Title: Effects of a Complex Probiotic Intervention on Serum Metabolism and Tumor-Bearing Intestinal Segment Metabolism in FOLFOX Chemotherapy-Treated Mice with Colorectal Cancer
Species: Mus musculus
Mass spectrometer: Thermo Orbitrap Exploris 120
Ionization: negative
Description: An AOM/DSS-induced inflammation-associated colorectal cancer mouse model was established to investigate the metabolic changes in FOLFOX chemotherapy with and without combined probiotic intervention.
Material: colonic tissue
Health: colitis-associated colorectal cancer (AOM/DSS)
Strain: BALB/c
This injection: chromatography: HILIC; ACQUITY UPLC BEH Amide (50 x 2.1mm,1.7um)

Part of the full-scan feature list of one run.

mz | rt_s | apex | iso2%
246.991 | 124 | 2.6e5 | -
160.061 | 124 | 2.2e5 | -
147.066 | 124 | 2.1e5 | -
287.057 | 124 | 2.0e6 | -
302.054 | 124 | 9.1e5 | -
286.061 | 124 | 5.0e5 | -
722.511 | 124 | 2.1e5 | -
387.077 | 124 | 1.8e5 | -
249.078 | 125 | 1.4e6 | -
284.061 | 125 | 1.0e6 | -
269.053 | 125 | 5.7e5 | -
233.077 | 125 | 3.9e5 | -
248.082 | 125 | 3.5e5 | -
257.042 | 125 | 2.9e5 | -
286.176 | 125 | 2.8e5 | -
140.002 | 125 | 2.1e5 | -
241.118 | 125 | 1.8e5 | -
271.051 | 125 | 1.6e5 | -
197.066 | 126 | 2.6e5 | -
369.227 | 126 | 1.7e6 | -
556.324 | 126 | 5.8e5 | -
279.134 | 126 | 5.8e5 | -
235.039 | 126 | 3.4e5 | -
570.340 | 126 | 2.9e5 | -
354.039 | 126 | 2.8e5 | -
335.059 | 126 | 2.3e5 | -
257.175 | 126 | 2.0e5 | -
631.311 | 126 | 1.9e5 | -
287.186 | 126 | 1.7e5 | -
213.066 | 126 | 1.7e5 | -
748.526 | 126 | 1.6e5 | -
265.118 | 127 | 8.8e5 | -
291.044 | 127 | 4.4e5 | -
132.012 | 127 | 2.8e5 | -
747.565 | 127 | 1.8e5 | -
247.043 | 127 | 1.7e5 | -
496.303 | 128 | 1.7e6 | -
339.013 | 128 | 6.4e5 | -
444.080 | 128 | 3.0e5 | -
251.128 | 128 | 2.6e5 | -
